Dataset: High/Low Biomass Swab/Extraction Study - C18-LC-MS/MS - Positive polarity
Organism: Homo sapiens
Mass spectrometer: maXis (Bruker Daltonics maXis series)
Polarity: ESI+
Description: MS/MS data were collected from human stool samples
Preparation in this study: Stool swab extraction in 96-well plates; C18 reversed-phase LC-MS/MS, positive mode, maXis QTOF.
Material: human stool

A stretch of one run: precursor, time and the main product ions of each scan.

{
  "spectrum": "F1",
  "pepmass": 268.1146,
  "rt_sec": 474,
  "mz": [81.073,87.046,97.099,101.064,125.028,149.082,153.077,172.092,186.112,195.101,224.133,227.243,231.023,247.101,250.151,251.183,265.045,268.117],
  "intensity": [21,24,19,24,17,20,17,49,88,21,19,22,18,18,18,19,17,100]
}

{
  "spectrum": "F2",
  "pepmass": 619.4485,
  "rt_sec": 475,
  "mz": [108.087,117.094,131.082,137.107,166.130,172.092,175.133,204.153,205.161,233.175,262.196,279.212,291.211,349.249,366.069,465.348,539.368,616.448],
  "intensity": [66,66,31,68,100,33,66,56,31,35,32,36,46,35,31,51,35,32]
}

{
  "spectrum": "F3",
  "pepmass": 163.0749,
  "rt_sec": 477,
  "mz": [105.037,121.072,121.968],
  "intensity": [93,100,89]
}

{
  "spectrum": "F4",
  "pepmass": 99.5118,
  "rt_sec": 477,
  "mz": [88.005,99.512],
  "intensity": [43,100]
}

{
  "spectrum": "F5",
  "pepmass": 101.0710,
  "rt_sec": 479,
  "mz": [79.016,98.006,101.069],
  "intensity": [9,60,100]
}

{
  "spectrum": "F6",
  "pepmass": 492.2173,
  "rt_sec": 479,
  "mz": [83.088,129.107,136.071,172.095,254.099,254.127,261.108,282.134,282.217,309.171,323.244,381.299,456.376,457.822,475.397,490.212,490.278,490.336],
  "intensity": [22,17,17,31,63,27,100,17,16,18,24,23,16,17,16,19,17,16]
}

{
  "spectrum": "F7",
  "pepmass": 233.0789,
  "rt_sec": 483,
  "mz": [87.044,107.967,122.067,125.082,131.089,147.011,158.081,159.080,172.096,173.098,174.070,177.055,187.098,190.089,192.120,215.176,233.080],
  "intensity": [6,5,4,6,7,7,4,4,12,6,5,5,6,6,5,5,100]
}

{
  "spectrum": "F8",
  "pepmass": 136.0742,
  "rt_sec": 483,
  "mz": [82.012,97.080,136.076],
  "intensity": [33,56,100]
}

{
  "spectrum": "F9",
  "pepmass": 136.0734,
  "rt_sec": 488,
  "mz": [109.079,120.081,125.013,134.047,136.076],
  "intensity": [17,14,7,25,100]
}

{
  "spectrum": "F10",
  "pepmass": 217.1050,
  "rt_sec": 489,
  "mz": [128.065,133.977,142.856,157.994,158.074,162.174,171.097,172.097,172.165,183.989,199.131,217.107],
  "intensity": [9,13,10,9,9,1,9,10,2,10,7,100]
}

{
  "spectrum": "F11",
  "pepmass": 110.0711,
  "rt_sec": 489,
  "mz": [109.017,109.052,109.078,110.070],
  "intensity": [20,15,18,100]
}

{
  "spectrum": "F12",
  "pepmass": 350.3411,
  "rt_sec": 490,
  "mz": [107.041,172.069,184.094,209.049,215.193,220.165,230.144,249.155,263.155,304.251,308.323,313.010,321.320,330.187,331.308,333.196,334.293,350.340],
  "intensity": [40,33,37,35,33,37,52,43,43,40,35,39,42,46,46,40,34,100]
}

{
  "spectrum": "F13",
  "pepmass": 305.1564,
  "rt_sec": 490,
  "mz": [123.115,164.923,181.197,192.080,219.172,233.073,239.103,242.921,249.130,251.946,264.013,264.126,264.948,284.774,303.114,303.225,303.263,305.157],
  "intensity": [16,13,14,17,12,13,17,14,17,15,23,19,15,19,17,16,12,100]
}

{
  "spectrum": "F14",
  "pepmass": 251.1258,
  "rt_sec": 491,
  "mz": [82.943,117.091,137.130,177.070,183.226,192.119,194.127,234.130],
  "intensity": [50,68,67,86,55,100,83,44]
}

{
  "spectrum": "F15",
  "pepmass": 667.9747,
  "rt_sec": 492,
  "mz": [108.087,115.071,117.088,175.129,185.114,233.172,244.164,272.174,273.189,274.189,301.199,311.181,387.106,447.300,659.984,665.260,665.484,667.974],
  "intensity": [56,35,37,51,47,41,46,27,56,27,40,28,26,33,31,27,29,100]
}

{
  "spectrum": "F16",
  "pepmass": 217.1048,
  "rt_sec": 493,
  "mz": [87.045,90.978,158.081,174.965,183.103,183.146,190.085,201.064,202.071,217.105],
  "intensity": [27,22,18,15,17,25,15,26,16,100]
}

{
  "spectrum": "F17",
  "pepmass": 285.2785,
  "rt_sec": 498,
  "mz": [89.065,95.084,101.057,111.113,125.100,129.100,130.969,135.117,151.152,163.148,181.005,181.878,191.180,204.123,211.092,251.199,268.115,285.277],
  "intensity": [27,18,17,19,21,16,18,23,27,18,19,22,18,19,21,19,22,100]
}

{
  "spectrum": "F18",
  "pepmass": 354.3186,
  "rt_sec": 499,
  "mz": [95.086,99.062,113.076,219.891,224.071,227.183,246.108,294.318,303.270,313.180,325.318,331.302,331.328,332.309,338.351,352.160,352.254,354.317],
  "intensity": [14,25,16,12,16,14,14,15,14,16,13,100,13,18,15,14,13,35]
}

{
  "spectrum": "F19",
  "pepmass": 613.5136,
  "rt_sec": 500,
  "mz": [167.142,230.156,299.075,311.295,312.292,314.180,329.241,330.247,331.256,346.094,359.839,371.104,414.317,415.029,415.264,530.430,611.330,611.812],
  "intensity": [7,9,9,7,10,9,100,23,12,9,7,9,7,7,8,8,7,7]
}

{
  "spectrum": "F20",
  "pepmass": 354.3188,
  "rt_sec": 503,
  "mz": [99.058,113.076,114.092,117.079,121.072,129.070,137.135,153.170,181.181,210.180,245.226,249.259,275.237,281.169,331.300,332.304,333.305,354.319],
  "intensity": [20,34,23,22,23,20,17,22,18,16,19,18,24,17,79,62,16,100]
}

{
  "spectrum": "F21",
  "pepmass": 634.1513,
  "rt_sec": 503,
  "mz": [109.924,180.139,211.003,251.130,251.158,268.989,329.243,331.232,337.102,337.186,409.169,449.113,467.319,544.218,572.655,620.908,631.442,634.153],
  "intensity": [22,27,25,21,21,20,25,18,22,19,19,18,21,20,22,20,19,100]
}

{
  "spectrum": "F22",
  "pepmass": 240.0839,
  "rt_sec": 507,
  "mz": [81.065,87.048,105.032,105.126,118.100,123.082,125.135,134.178,135.128,156.993,158.083,163.075,172.097,173.095,177.084,240.086],
  "intensity": [22,25,47,2,23,15,18,13,12,18,36,24,100,16,18,60]
}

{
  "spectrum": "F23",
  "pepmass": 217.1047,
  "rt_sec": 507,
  "mz": [87.047,90.978,121.085,134.065,158.079,163.097,172.113,173.103,174.101,175.107,176.088,200.109,202.111,206.002,217.105],
  "intensity": [11,18,19,13,17,11,15,14,23,21,15,18,18,7,100]
}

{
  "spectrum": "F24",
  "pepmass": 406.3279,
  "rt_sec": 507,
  "mz": [123.115,125.055,171.136,191.004,233.082,235.074,253.093,269.142,276.240,300.228,348.145,360.326,361.152,365.123,365.947,366.096,392.350,404.217],
  "intensity": [36,40,48,38,39,33,33,33,42,52,38,100,34,34,50,45,38,40]
}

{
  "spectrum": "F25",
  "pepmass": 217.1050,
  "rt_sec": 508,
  "mz": [97.062,98.058,131.075,134.081,136.087,157.809,158.081,160.087,172.092,174.107,176.159,176.217,191.095,217.107],
  "intensity": [16,21,2,17,19,5,15,10,15,9,27,2,12,100]
}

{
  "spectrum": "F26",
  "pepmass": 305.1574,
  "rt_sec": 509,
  "mz": [113.062,124.087,127.111,169.028,184.885,190.112,220.065,233.170,241.757,247.163,249.139,269.870,275.118,278.137,286.276,303.097,303.135,305.154],
  "intensity": [30,22,28,22,23,25,30,26,28,24,33,31,23,30,21,31,26,100]
}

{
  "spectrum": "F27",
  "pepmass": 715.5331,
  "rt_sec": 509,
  "mz": [117.092,175.134,186.126,215.143,233.171,302.207,328.758,331.228,360.247,407.305,447.297,465.345,505.330,563.374,564.385,619.408,621.419,679.462],
  "intensity": [100,62,49,64,38,29,24,22,22,27,34,23,25,34,25,25,30,37]
}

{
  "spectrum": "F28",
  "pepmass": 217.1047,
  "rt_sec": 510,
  "mz": [86.061,90.976,101.059,136.091,137.946,158.083,162.043,172.092,177.086,201.038,202.133,217.106],
  "intensity": [13,14,15,4,9,22,17,16,15,1,3,100]
}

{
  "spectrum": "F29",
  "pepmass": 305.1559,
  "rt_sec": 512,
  "mz": [113.059,138.905,145.086,160.110,163.113,198.095,207.122,219.172,220.067,232.097,235.141,246.155,262.130,263.168,274.113,285.275,303.132,305.158],
  "intensity": [21,27,16,18,17,26,18,21,25,19,28,22,23,24,18,15,19,100]
}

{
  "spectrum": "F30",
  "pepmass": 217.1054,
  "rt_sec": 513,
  "mz": [80.947,86.063,91.899,95.045,114.068,123.091,130.969,131.085,135.080,145.070,158.081,174.128,176.122,189.116,200.115,214.203,217.106],
  "intensity": [15,17,7,11,15,12,12,11,16,16,13,11,13,15,19,1,100]
}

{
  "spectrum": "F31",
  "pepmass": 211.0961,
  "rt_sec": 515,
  "mz": [82.873,82.943,105.033,109.102,119.057,131.091,135.080,135.098,141.122,149.058,150.976,152.002,152.107,154.065,170.067,170.093,185.102,192.105],
  "intensity": [10,19,41,22,20,21,20,14,9,100,8,15,16,20,15,17,14,13]
}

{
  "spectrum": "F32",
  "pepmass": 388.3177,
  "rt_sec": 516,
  "mz": [113.068,149.023,151.111,157.994,167.031,175.115,190.900,212.099,221.134,234.925,241.186,253.090,264.253,285.174,329.245,342.308,342.769,388.319],
  "intensity": [14,52,16,13,13,13,16,11,11,13,14,17,12,12,11,28,15,100]
}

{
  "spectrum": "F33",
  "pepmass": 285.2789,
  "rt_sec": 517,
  "mz": [83.072,85.105,89.062,109.098,123.119,130.098,141.103,153.124,171.053,186.215,213.026,215.885,227.096,228.897,241.164,247.889,263.897,267.143],
  "intensity": [100,56,76,60,96,56,51,60,65,65,51,52,57,52,57,57,59,59]
}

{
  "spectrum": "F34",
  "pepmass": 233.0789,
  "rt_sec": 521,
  "mz": [87.044,109.079,130.083,136.075,158.079,162.099,172.097,173.098,174.107,175.094,175.118,176.080,190.101,214.139,215.121,216.110,216.134,233.079],
  "intensity": [12,4,4,3,5,5,17,4,5,5,5,4,4,3,4,6,4,100]
}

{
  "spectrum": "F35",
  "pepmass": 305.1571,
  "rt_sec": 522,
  "mz": [145.091,167.083,180.105,191.981,199.047,215.115,220.062,220.109,223.117,238.084,249.152,269.208,279.146,285.284,287.155,287.263,294.178,305.156],
  "intensity": [18,14,16,17,17,17,15,13,17,13,17,13,16,13,16,13,19,100]
}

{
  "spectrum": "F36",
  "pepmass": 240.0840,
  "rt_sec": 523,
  "mz": [85.105,95.086,97.105,105.033,125.131,126.968,158.077,163.076,164.099,172.097,201.078,225.144,240.088],
  "intensity": [43,33,33,10,30,43,50,72,40,23,24,34,100]
}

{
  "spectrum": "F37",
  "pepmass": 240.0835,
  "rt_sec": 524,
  "mz": [81.069,85.100,87.045,105.035,137.130,147.078,154.127,158.079,159.080,163.074,172.097,173.098,197.105,198.098,211.121,212.165,213.110,240.084],
  "intensity": [83,70,54,59,54,45,51,100,58,93,47,52,45,64,42,52,70,85]
}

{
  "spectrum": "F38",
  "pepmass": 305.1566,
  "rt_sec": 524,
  "mz": [113.060,138.903,145.086,183.095,201.154,204.063,207.122,211.167,220.062,226.084,231.140,232.121,241.096,268.155,269.172,302.153,303.135,305.158],
  "intensity": [11,14,17,13,14,10,10,2,11,7,14,13,7,11,11,13,16,100]
}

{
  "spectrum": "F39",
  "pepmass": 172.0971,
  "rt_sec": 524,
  "mz": [87.044,110.007,113.109,124.063,128.104,153.104,154.065,154.117,172.099],
  "intensity": [66,60,79,64,55,55,51,63,100]
}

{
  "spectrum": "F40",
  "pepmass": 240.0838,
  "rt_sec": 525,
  "mz": [87.042,89.060,97.099,99.080,105.034,138.063,158.080,163.075,164.084,172.097,173.098,186.215,195.095,223.110,227.126,240.084],
  "intensity": [22,24,8,24,18,14,23,43,22,100,18,22,12,18,16,59]
}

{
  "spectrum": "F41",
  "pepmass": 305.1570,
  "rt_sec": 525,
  "mz": [118.979,136.071,166.138,172.100,172.847,201.165,216.888,242.162,245.076,249.127,262.813,263.251,265.135,270.805,287.121,303.119,303.144,305.161],
  "intensity": [13,8,13,10,13,6,9,16,5,8,1,6,9,9,5,8,15,100]
}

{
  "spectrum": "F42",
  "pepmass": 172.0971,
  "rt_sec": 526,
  "mz": [87.048,172.098],
  "intensity": [35,100]
}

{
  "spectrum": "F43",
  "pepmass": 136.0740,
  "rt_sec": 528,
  "mz": [120.059,136.074],
  "intensity": [18,100]
}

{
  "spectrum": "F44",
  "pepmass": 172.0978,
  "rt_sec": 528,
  "mz": [97.029,111.056,112.077,130.105,131.080,154.111,154.856,155.103,172.095],
  "intensity": [36,25,46,21,49,33,25,34,100]
}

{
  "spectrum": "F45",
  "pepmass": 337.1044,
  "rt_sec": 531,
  "mz": [97.080,107.084,133.105,172.946,253.128,254.256,263.116,279.987,293.166,293.292,297.180,303.298,322.316,332.986,335.165,335.217,335.348,337.106],
  "intensity": [8,11,10,10,8,9,7,9,12,7,10,8,6,10,20,6,9,100]
}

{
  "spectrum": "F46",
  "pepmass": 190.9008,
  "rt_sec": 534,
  "mz": [87.043,88.080,88.108,109.079,130.085,131.103,133.098,149.079,151.093,161.108,173.077,174.070,175.089],
  "intensity": [100,63,21,56,76,56,40,43,43,57,22,35,36]
}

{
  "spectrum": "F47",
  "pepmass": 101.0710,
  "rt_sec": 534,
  "mz": [76.983,101.071],
  "intensity": [25,100]
}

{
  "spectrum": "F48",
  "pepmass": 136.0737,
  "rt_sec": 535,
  "mz": [76.929,94.063,96.046,109.075,110.036,118.065,122.109],
  "intensity": [100,84,82,77,52,96,32]
}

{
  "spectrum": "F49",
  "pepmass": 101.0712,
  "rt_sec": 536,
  "mz": [90.524,101.071],
  "intensity": [30,100]
}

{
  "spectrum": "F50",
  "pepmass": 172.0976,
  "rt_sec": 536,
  "mz": [87.045,88.076,112.079,149.971,172.099],
  "intensity": [100,42,69,38,71]
}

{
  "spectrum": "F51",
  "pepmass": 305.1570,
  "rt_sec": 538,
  "mz": [121.076,168.946,187.122,206.090,207.125,211.072,217.088,233.122,233.185,247.119,267.875,268.152,285.816,286.811,299.938,303.141,303.277,305.159],
  "intensity": [10,14,14,10,14,19,12,12,15,14,14,19,16,12,12,18,15,100]
}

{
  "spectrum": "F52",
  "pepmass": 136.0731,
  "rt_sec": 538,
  "mz": [79.108,99.947,109.075,118.063,136.072],
  "intensity": [18,20,13,20,100]
}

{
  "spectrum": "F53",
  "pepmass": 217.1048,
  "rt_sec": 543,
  "mz": [80.947,90.975,120.052,144.104,150.096,154.181,158.082,158.119,176.093,177.110,178.930,189.132,200.118,217.104],
  "intensity": [19,8,8,7,12,6,11,8,9,8,3,14,8,100]
}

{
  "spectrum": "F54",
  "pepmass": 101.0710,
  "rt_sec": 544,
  "mz": [90.878,101.071],
  "intensity": [43,100]
}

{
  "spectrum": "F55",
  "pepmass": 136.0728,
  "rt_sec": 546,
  "mz": [74.986,109.075,121.089,136.076],
  "intensity": [29,27,32,100]
}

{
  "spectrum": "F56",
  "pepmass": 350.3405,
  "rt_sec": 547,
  "mz": [109.104,133.070,146.909,169.098,184.985,189.124,192.174,205.078,227.129,234.992,238.157,284.804,288.217,293.203,304.261,321.317,335.333,350.340],
  "intensity": [29,23,25,24,20,21,17,27,20,18,21,21,20,26,17,24,25,100]
}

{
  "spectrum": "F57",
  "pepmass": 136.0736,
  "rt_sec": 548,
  "mz": [87.936,89.013,108.078,120.903,136.076],
  "intensity": [5,56,53,54,100]
}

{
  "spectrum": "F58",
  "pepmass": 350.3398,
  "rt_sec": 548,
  "mz": [90.974,137.098,161.019,182.949,186.902,198.187,199.145,207.030,214.116,226.072,238.099,251.123,290.181,308.318,329.324,333.309,336.328,350.342],
  "intensity": [18,16,18,16,16,18,18,19,16,17,16,15,22,16,20,15,16,100]
}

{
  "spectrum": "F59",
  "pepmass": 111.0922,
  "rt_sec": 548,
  "mz": [110.068,111.070,111.092,111.121],
  "intensity": [52,50,100,3]
}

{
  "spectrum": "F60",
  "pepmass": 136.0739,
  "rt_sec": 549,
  "mz": [93.059,94.067,96.085,120.044,136.075],
  "intensity": [55,60,48,26,100]
}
